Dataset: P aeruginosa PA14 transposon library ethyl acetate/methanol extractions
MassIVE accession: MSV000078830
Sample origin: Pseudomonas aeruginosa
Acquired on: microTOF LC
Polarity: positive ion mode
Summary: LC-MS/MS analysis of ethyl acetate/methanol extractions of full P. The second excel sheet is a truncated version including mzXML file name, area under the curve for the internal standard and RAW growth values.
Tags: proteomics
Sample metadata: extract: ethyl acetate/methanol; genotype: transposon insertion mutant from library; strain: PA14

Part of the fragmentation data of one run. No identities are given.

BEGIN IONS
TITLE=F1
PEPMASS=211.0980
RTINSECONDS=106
71.072 3
83.053 4
144.076 3
154.076 6
168.070 100
169.074 9
183.093 40
193.075 3
196.065 41
197.065 11
END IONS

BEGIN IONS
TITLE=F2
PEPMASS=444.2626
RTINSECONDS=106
140.074 33
184.113 22
185.096 34
185.163 22
188.070 20
213.088 19
215.141 100
230.115 82
231.119 25
244.134 19
END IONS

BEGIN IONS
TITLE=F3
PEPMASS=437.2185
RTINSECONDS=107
136.078 60
137.081 12
146.063 17
170.064 14
188.074 37
189.074 15
203.105 100
204.108 19
205.098 14
207.117 17
END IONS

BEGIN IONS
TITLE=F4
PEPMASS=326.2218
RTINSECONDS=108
70.069 6
110.075 5
116.073 21
129.102 4
146.027 4
183.149 12
211.145 14
213.126 100
214.126 15
215.139 4
END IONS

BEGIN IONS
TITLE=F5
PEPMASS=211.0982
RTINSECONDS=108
149.069 4
168.071 100
169.077 11
170.072 6
181.082 7
182.085 10
183.094 33
184.094 14
196.065 55
197.066 11
END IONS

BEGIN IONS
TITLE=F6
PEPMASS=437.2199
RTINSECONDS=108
70.065 10
136.079 49
137.084 7
155.122 9
157.105 6
185.095 7
188.069 7
203.103 100
204.106 8
207.115 15
END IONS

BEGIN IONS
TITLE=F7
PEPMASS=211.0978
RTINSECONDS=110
138.126 3
168.071 100
169.073 13
181.078 5
182.086 4
183.094 34
193.076 8
196.066 44
197.069 10
198.070 3
END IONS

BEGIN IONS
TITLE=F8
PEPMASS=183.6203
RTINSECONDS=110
82.057 6
83.059 22
86.101 12
93.044 21
110.073 100
111.067 10
166.070 8
END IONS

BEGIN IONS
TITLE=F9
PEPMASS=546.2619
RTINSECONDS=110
142.087 8
148.060 17
157.101 14
185.096 43
187.108 33
203.107 8
215.141 9
235.095 40
332.147 100
333.148 15
END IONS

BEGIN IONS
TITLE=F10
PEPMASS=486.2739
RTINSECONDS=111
86.103 45
148.062 15
183.149 19
214.154 17
229.165 13
242.150 19
244.126 28
245.114 100
247.126 15
333.141 14
END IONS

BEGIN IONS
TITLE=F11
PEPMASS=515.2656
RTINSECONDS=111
70.070 9
130.111 4
148.067 5
155.083 29
169.100 9
186.127 26
205.085 8
214.121 4
302.135 100
303.139 11
END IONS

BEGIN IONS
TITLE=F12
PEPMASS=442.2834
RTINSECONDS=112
70.067 13
86.098 10
133.063 5
147.080 5
185.166 14
213.089 26
214.094 4
230.116 100
231.117 14
244.131 14
END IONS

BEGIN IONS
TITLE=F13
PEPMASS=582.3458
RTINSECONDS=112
129.104 73
130.108 15
215.139 100
216.140 15
240.134 42
241.143 14
343.236 20
351.165 13
368.195 21
465.243 24
END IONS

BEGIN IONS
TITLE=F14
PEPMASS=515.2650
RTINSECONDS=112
70.069 12
127.087 11
141.101 22
147.079 11
155.081 46
186.124 24
215.144 15
244.137 29
302.137 100
303.140 18
END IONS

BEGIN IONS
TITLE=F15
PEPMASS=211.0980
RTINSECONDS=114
167.063 2
168.071 100
169.074 18
181.078 7
182.085 6
183.093 37
184.094 6
196.066 57
197.069 9
END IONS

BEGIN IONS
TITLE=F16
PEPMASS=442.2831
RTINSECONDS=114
147.079 15
169.134 8
173.129 14
185.166 13
213.091 18
227.107 9
230.117 100
231.112 6
233.069 6
244.130 47
END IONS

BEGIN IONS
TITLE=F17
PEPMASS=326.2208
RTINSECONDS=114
70.070 10
86.099 10
116.072 25
183.148 19
211.146 6
213.124 100
214.131 12
215.144 6
229.168 9
312.067 6
END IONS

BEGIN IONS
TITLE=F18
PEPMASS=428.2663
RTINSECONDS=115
70.067 6
86.096 10
130.050 10
147.078 35
148.083 6
157.134 9
217.120 14
227.108 17
244.132 100
245.132 12
END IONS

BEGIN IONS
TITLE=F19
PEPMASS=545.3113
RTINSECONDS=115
119.083 8
171.114 9
195.081 14
199.114 8
215.142 100
216.147 10
230.116 51
244.130 7
316.192 24
331.164 8
END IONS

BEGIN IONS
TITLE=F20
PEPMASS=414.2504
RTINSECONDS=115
86.097 10
130.052 6
147.077 64
148.083 7
171.152 10
213.127 80
227.107 18
228.111 7
244.131 100
245.131 8
END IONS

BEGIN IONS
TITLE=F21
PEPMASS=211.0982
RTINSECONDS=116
144.069 3
166.065 5
168.070 100
169.073 12
182.085 6
183.094 18
184.093 8
192.061 3
196.066 22
197.070 9
END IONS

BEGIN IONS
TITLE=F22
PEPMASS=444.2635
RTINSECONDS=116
86.096 14
147.081 31
169.138 23
173.130 20
185.165 19
213.091 35
227.105 39
230.117 60
244.131 100
245.132 14
END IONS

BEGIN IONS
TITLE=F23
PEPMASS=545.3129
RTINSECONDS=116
119.086 20
195.081 13
199.108 12
202.119 11
213.091 12
215.142 100
216.146 10
230.116 58
316.186 24
331.165 13
END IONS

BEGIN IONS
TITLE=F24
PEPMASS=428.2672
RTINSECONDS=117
70.068 10
130.051 11
147.079 40
157.136 15
183.152 7
217.120 11
227.102 9
244.133 100
245.137 13
314.173 10
END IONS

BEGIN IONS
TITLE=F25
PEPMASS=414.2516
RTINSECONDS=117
70.068 14
130.054 18
143.119 12
147.080 53
199.143 6
213.125 30
214.129 7
227.107 16
244.132 100
245.134 10
END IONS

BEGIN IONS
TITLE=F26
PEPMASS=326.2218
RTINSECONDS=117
84.080 11
86.097 10
87.092 6
116.086 8
175.088 5
183.155 14
187.147 6
213.125 100
214.123 7
229.162 7
END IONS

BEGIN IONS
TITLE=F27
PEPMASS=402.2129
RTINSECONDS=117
72.080 14
116.076 17
148.067 14
159.082 79
187.075 100
188.082 38
215.135 20
217.084 18
240.139 38
258.147 15
END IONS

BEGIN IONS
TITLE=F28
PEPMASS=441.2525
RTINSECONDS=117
147.077 48
169.134 100
183.149 18
197.131 43
213.125 45
227.109 36
230.116 82
231.100 57
244.132 61
326.191 18
END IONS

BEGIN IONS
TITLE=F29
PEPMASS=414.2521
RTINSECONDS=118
70.066 14
86.099 7
130.051 13
143.121 13
147.077 73
213.126 26
214.128 9
227.107 14
244.131 100
245.132 15
END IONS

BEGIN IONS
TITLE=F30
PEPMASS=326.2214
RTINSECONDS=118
70.067 24
86.094 11
116.071 6
172.040 6
185.169 8
190.030 7
211.152 8
213.125 100
214.129 14
215.153 8
END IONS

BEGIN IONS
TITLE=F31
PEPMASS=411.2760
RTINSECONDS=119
70.065 7
116.076 9
130.053 7
143.121 5
144.084 5
147.080 17
213.125 100
214.126 7
227.102 8
244.133 66
END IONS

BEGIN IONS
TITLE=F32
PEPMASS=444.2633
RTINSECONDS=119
147.081 28
169.140 27
173.132 29
185.166 45
197.130 32
213.111 29
227.105 37
230.118 77
231.104 53
244.132 100
END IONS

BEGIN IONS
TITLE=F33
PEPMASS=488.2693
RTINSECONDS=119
120.083 30
147.077 33
182.046 35
217.135 44
229.156 100
244.132 75
245.129 27
341.180 85
342.182 14
374.178 14
END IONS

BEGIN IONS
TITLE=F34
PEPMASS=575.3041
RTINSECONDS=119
120.084 39
216.100 26
217.134 59
227.101 26
233.127 25
244.130 38
245.129 85
331.167 26
332.159 24
428.214 100
END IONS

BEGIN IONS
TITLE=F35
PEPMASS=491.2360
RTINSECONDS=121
101.027 12
171.080 8
176.035 7
182.045 43
217.134 9
229.156 100
244.132 16
263.074 23
341.187 10
342.182 7
END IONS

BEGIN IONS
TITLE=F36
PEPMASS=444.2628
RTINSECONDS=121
70.066 16
86.097 13
147.077 55
173.132 31
226.125 11
227.103 13
231.098 21
244.131 100
245.117 18
263.106 11
END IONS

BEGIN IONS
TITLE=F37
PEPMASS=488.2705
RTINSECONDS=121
70.071 11
120.083 14
171.079 18
182.049 30
215.136 12
217.135 17
229.155 100
244.131 27
245.131 15
341.182 23
END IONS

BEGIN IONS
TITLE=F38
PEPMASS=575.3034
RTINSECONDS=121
120.085 26
198.131 23
217.134 100
226.122 49
229.151 21
244.136 28
245.130 78
314.138 25
331.162 62
428.209 86
END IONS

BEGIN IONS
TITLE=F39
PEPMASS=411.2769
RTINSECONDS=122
70.066 7
72.084 2
116.073 15
171.151 8
213.127 100
214.130 10
END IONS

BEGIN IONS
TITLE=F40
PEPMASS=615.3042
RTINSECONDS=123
70.065 5
129.104 8
150.061 7
181.101 5
222.126 8
240.136 15
247.113 100
248.115 7
351.168 8
369.177 15
END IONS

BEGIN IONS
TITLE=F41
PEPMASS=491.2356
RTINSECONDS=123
120.082 21
171.077 32
182.046 83
217.131 28
218.144 22
229.158 100
230.160 28
244.132 75
263.064 20
341.184 43
END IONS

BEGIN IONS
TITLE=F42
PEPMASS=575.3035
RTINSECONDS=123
70.067 11
120.081 23
197.132 8
216.130 8
217.135 57
226.122 18
245.131 53
314.133 21
331.161 35
428.214 100
END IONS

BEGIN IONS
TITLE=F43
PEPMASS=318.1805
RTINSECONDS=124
120.084 20
147.112 16
158.065 19
173.132 19
227.119 41
228.126 17
244.170 29
255.117 15
300.172 100
301.174 20
END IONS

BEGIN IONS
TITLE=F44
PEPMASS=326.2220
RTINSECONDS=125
70.067 22
86.097 12
116.073 24
181.101 5
183.150 10
211.148 5
213.126 100
214.131 26
215.143 9
229.158 16
END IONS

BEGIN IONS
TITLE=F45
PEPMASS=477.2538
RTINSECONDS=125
150.057 15
151.064 18
168.066 10
183.145 10
214.057 24
229.156 100
230.157 15
249.097 21
282.178 9
378.122 20
END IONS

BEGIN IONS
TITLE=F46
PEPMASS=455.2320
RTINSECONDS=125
70.065 9
185.068 7
195.085 7
206.098 6
211.141 7
215.143 100
216.142 20
227.101 7
245.113 24
265.092 6
END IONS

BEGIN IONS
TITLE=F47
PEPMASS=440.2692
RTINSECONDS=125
86.100 23
167.081 28
183.152 38
184.109 47
196.065 46
211.150 59
212.105 100
229.158 67
230.121 26
327.170 33
END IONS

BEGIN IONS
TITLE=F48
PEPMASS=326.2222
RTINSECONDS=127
70.067 10
72.085 10
86.100 34
116.073 54
146.027 10
183.153 15
185.166 37
213.125 100
214.131 22
229.153 17
END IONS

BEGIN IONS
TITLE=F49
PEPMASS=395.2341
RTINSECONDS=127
110.074 100
155.094 89
211.152 19
217.121 95
238.128 20
248.116 17
249.102 66
266.128 89
345.173 17
363.179 17
END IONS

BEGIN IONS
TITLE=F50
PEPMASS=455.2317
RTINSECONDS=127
70.067 10
167.081 7
169.134 12
195.079 6
213.088 8
215.143 100
216.146 13
241.081 6
245.117 22
281.108 4
END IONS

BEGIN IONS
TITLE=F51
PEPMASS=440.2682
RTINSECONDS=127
184.118 30
195.082 30
211.148 45
212.106 100
213.122 59
227.116 33
229.159 48
244.163 42
325.187 36
326.207 41
END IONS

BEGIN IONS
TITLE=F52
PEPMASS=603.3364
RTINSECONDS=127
136.077 6
147.079 10
169.137 7
197.133 20
227.105 7
244.134 100
245.134 10
261.125 9
407.189 5
504.248 6
END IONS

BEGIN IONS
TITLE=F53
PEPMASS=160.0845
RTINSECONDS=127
95.052 15
105.051 33
116.054 22
117.062 100
118.066 85
130.067 13
131.080 26
132.056 16
133.048 20
158.067 21
END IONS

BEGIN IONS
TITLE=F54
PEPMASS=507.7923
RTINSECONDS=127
198.131 18
213.124 30
217.120 100
235.120 19
266.126 33
296.165 16
314.175 51
345.163 27
363.182 31
474.214 25
END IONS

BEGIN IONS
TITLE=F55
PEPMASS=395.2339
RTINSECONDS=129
70.067 30
110.073 100
155.094 57
176.085 19
217.121 30
248.125 16
249.101 46
266.127 84
314.172 17
345.171 17
END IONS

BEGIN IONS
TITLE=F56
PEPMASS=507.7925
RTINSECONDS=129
110.074 33
217.120 100
237.119 39
266.127 57
314.173 83
345.169 35
346.150 30
363.176 35
473.228 25
474.210 57
END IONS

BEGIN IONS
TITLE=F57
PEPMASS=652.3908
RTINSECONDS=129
208.111 15
211.146 9
217.121 29
276.175 7
314.175 100
315.176 11
321.196 14
322.180 10
339.204 17
634.358 8
END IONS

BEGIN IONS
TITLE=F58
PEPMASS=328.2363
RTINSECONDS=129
70.066 53
116.073 62
180.117 21
183.152 100
208.110 40
211.141 23
213.123 47
215.141 22
229.157 76
322.184 44
END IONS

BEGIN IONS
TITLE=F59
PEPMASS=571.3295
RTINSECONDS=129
130.053 7
213.094 9
215.142 45
216.149 6
230.116 100
231.116 10
243.137 22
244.140 9
329.185 7
428.210 9
END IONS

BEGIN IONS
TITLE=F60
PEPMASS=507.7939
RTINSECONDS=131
110.075 33
191.082 22
208.110 20
217.120 100
266.126 32
314.173 48
345.167 20
363.179 25
473.223 24
474.207 30
END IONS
